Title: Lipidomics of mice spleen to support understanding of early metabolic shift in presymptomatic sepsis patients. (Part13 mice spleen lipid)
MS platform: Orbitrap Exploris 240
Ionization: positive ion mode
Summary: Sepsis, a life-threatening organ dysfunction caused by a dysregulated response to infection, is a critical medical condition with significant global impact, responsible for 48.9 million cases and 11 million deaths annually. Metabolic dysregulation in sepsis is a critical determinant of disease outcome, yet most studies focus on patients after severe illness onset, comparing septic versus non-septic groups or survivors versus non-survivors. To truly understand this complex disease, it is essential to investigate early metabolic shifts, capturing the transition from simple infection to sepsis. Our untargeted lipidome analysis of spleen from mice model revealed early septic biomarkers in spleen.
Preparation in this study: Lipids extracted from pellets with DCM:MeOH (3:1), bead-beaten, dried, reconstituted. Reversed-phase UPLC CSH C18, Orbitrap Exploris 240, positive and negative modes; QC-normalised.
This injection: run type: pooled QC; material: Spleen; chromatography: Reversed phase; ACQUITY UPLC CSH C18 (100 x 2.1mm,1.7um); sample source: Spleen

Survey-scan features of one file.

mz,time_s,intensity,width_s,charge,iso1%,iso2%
1074.287,571,4.9e5,12,-,-,-
1133.202,571,4.5e5,8,-,-,-
429.089,571,4.0e5,12,-,-,-
758.222,571,3.7e5,14,-,-,-
820.407,571,3.6e5,8,-,-,-
368.425,571,3.4e5,16,-,-,-
971.296,571,5.7e5,10,-,-,-
445.120,571,4.7e5,5,-,-,-
859.306,572,8.9e5,12,-,-,-
359.028,572,8.7e5,9,1,36,-
820.359,572,7.3e5,5,-,-,-
730.539,572,6.1e5,7,-,-,-
204.573,572,4.3e5,9,-,-,-
372.102,572,3.7e5,10,-,-,-
860.329,573,2.5e6,8,1,75,66
741.194,573,2.3e6,10,1,71,58
865.267,573,1.5e6,8,1,83,41
820.176,573,1.3e6,9,1,60,-
968.294,573,1.3e6,10,1,84,82
299.062,573,1.2e6,8,1,28,-
839.211,573,9.5e5,9,1,72,59
820.197,573,8.8e5,6,1,42,-
911.222,573,5.5e5,5,-,-,-
908.240,573,4.6e5,10,-,-,-
268.979,573,4.1e5,9,-,-,-
982.312,573,3.6e6,10,1,83,70
874.342,573,3.3e6,8,-,-,-
875.343,573,3.0e6,8,1,75,38
891.212,573,2.2e6,11,1,88,69
819.177,573,1.5e6,8,-,-,-
801.161,573,1.4e6,11,-,-,-
802.162,573,1.3e6,11,-,-,-
203.086,573,1.1e6,12,-,-,-
803.162,573,1.1e6,11,1,51,22
931.198,573,8.1e5,8,1,85,97
845.292,573,7.9e5,8,-,-,-
355.070,573,7.8e5,10,1,35,-
947.180,573,7.5e5,8,-,-,-
1075.289,573,4.6e5,12,-,-,-
909.231,573,4.4e5,8,-,-,-
864.319,573,3.7e5,9,-,-,-
503.107,573,3.6e5,7,-,-,-
954.282,574,3.0e6,11,1,79,73
784.640,574,8.4e5,11,1,44,-
803.256,574,6.0e5,6,1,42,-
949.179,574,5.8e5,10,1,77,-
832.293,574,5.0e5,9,-,-,-
415.037,574,4.8e5,10,-,-,-
274.274,574,3.7e5,7,-,-,-
242.121,574,3.5e5,21,-,-,-
762.548,575,8.4e5,8,-,-,-
300.145,575,5.6e5,59,-,-,-
959.278,575,3.2e5,7,-,-,-
752.559,575,3.6e6,14,1,48,17
1059.326,575,3.4e5,10,1,61,-
282.905,575,3.3e5,15,-,-,-
1046.203,576,1.8e6,13,-,-,-
1044.203,576,1.8e6,12,-,-,-
1003.264,576,1.1e6,12,1,64,-
917.116,576,6.3e5,8,-,-,-
1049.200,576,3.4e5,10,-,-,-
1000.268,577,2.0e6,10,1,94,90
783.638,577,1.3e6,13,-,-,-
948.178,577,6.4e5,11,-,-,-
940.230,577,4.0e5,4,-,-,-
936.305,577,7.5e5,9,1,91,82
1100.268,577,6.6e5,11,1,88,-
1031.172,577,4.3e5,19,-,-,-
1103.266,577,4.1e5,10,-,-,-
1047.202,578,1.2e6,13,-,-,-
1056.331,578,6.6e5,8,1,93,-
763.548,578,3.8e5,12,-,-,-
1028.172,579,8.4e5,10,1,84,75
1073.232,579,3.9e5,9,1,78,41
1028.297,579,3.9e5,8,1,99,79
777.562,580,1.0e6,12,-,-,-
1102.264,581,6.0e5,12,-,-,-
597.596,581,5.2e5,8,1,55,-
596.573,581,5.0e5,7,-,-,-
1058.327,581,4.5e5,10,-,-,-
1005.253,581,3.3e5,12,-,-,-
611.609,581,3.7e6,8,1,40,9
862.633,581,1.1e6,12,1,73,22
732.590,582,1.4e6,14,-,-,-
576.475,582,2.3e6,8,1,44,13
1098.013,582,1.7e6,5,1,81,32
1370.094,583,5.8e5,6,1,97,41
983.329,583,3.4e5,14,-,-,-
1161.235,584,1.3e6,10,-,-,-
733.593,584,6.1e5,12,-,-,-
1164.230,584,5.9e5,9,1,49,39
812.547,584,3.6e5,12,-,-,-
1109.170,584,9.1e5,10,-,-,-
758.570,584,8.6e5,5,1,55,-
1132.201,584,7.9e5,8,1,99,105
785.587,584,3.7e5,5,-,-,-
778.576,585,1.1e6,12,1,53,-
868.653,585,3.8e5,9,-,-,-
829.577,585,3.8e5,6,-,-,-
822.090,585,3.3e5,7,-,-,-
1104.171,586,3.8e6,10,1,106,-
1160.233,586,1.3e6,10,-,-,-
1162.233,586,1.2e6,10,1,65,-
720.550,586,8.0e5,10,1,51,-
895.558,586,5.2e5,10,-,-,-
953.304,586,4.0e5,10,-,-,-
865.642,586,4.0e5,8,1,72,-
1146.216,586,3.6e5,11,1,95,-
833.087,586,3.5e5,6,-,-,-
848.556,586,3.5e6,9,1,56,19
770.606,586,3.0e6,10,1,51,15
424.778,586,7.0e5,8,2,58,-
371.241,586,4.2e5,43,-,-,-
1110.167,586,4.2e5,10,-,-,-
917.558,586,4.0e5,8,-,-,-
202.653,586,4.0e5,9,-,-,-
907.243,586,3.8e5,8,-,-,-
809.586,587,1.7e6,10,-,-,-
814.535,587,1.4e6,11,1,53,17
824.556,587,9.0e5,10,-,-,-
647.458,587,6.5e5,8,1,47,-
881.159,587,5.7e5,14,-,-,-
869.653,587,5.0e5,8,1,60,-
1148.214,587,4.1e5,10,-,-,-
900.571,588,4.7e5,8,-,-,-
883.689,588,4.6e5,10,-,-,-
981.335,588,3.9e5,25,-,-,-
203.086,588,8.9e5,7,-,-,-
884.692,588,4.2e5,7,-,-,-
966.561,588,3.3e5,10,-,-,-
808.584,589,3.2e6,10,-,-,-
878.160,589,1.7e6,10,1,84,-
894.556,589,7.9e5,11,-,-,-
858.598,589,6.7e5,10,1,62,-
825.558,589,5.1e5,8,-,-,-
830.504,589,4.0e5,10,1,51,-
870.552,589,3.6e5,10,-,-,-
894.071,590,5.1e5,7,1,73,-
482.493,590,3.9e5,10,-,-,-
862.252,590,6.1e5,12,1,82,66
909.203,590,4.3e5,9,-,-,-
920.201,591,9.1e5,10,1,91,-
920.113,591,4.6e5,9,1,46,-
222.113,591,3.4e5,41,-,-,-
890.282,592,4.4e6,9,1,84,73
915.116,592,4.1e6,8,1,79,80
877.159,592,1.8e6,10,-,-,-
908.200,592,4.8e5,9,-,-,-
910.205,592,4.5e5,9,1,59,60
702.544,592,3.9e5,16,-,-,-
896.071,592,3.5e5,7,-,-,-
899.140,593,1.6e6,8,1,90,93
692.523,593,1.3e6,11,1,45,19
820.622,593,5.4e5,16,-,-,-
853.252,593,5.1e5,49,-,-,-
818.567,594,6.2e5,10,1,54,-
1086.247,595,5.7e5,9,1,101,87
821.626,595,3.8e5,12,-,-,-
739.548,596,4.5e5,12,-,-,-
1072.234,596,1.7e6,9,1,108,97
809.654,596,6.8e5,11,-,-,-
878.287,596,5.1e5,5,-,-,-
879.287,596,4.7e5,5,1,64,51
952.302,596,4.1e5,20,-,-,-
815.214,597,1.4e6,9,1,77,66
1100.266,598,1.0e6,12,1,108,96
852.249,598,8.4e5,54,-,-,-
796.576,598,4.6e5,21,-,-,-
796.621,600,1.1e6,18,1,52,13
936.305,601,4.3e5,15,1,84,-
782.608,601,3.5e5,14,-,-,-
750.544,605,1.7e6,13,1,47,-
760.238,605,1.5e6,12,1,68,59
1058.311,605,1.4e6,9,1,90,80
1002.247,605,1.9e6,11,1,88,84
733.623,605,4.5e5,13,1,51,-
1045.292,607,6.6e5,13,1,65,-
1030.280,608,1.4e6,14,1,75,60
768.554,608,6.4e5,10,1,59,-
749.589,608,9.3e5,12,1,47,19
989.185,609,7.0e5,10,-,-,-
564.535,609,4.3e5,9,1,52,-
1026.284,610,3.0e6,11,1,91,86
1005.167,610,2.7e6,10,1,95,91
748.586,610,2.0e6,13,-,-,-
794.607,610,1.6e6,11,1,49,-
991.186,610,1.0e6,9,1,66,36
726.543,610,9.3e5,11,1,45,-
967.211,610,7.5e5,9,1,76,95
728.604,610,5.4e5,9,1,36,-
825.558,610,3.7e5,9,-,-,-
1025.260,610,3.4e5,11,-,-,-
990.191,611,9.6e5,11,-,-,-
1040.300,611,2.3e6,11,1,92,97
1011.251,611,8.4e5,8,-,-,-
1010.252,611,6.0e5,5,-,-,-
998.247,611,5.0e5,7,1,80,89
808.583,612,3.7e6,11,1,46,-
1009.161,612,9.1e5,10,1,45,-
824.557,612,7.3e5,9,-,-,-
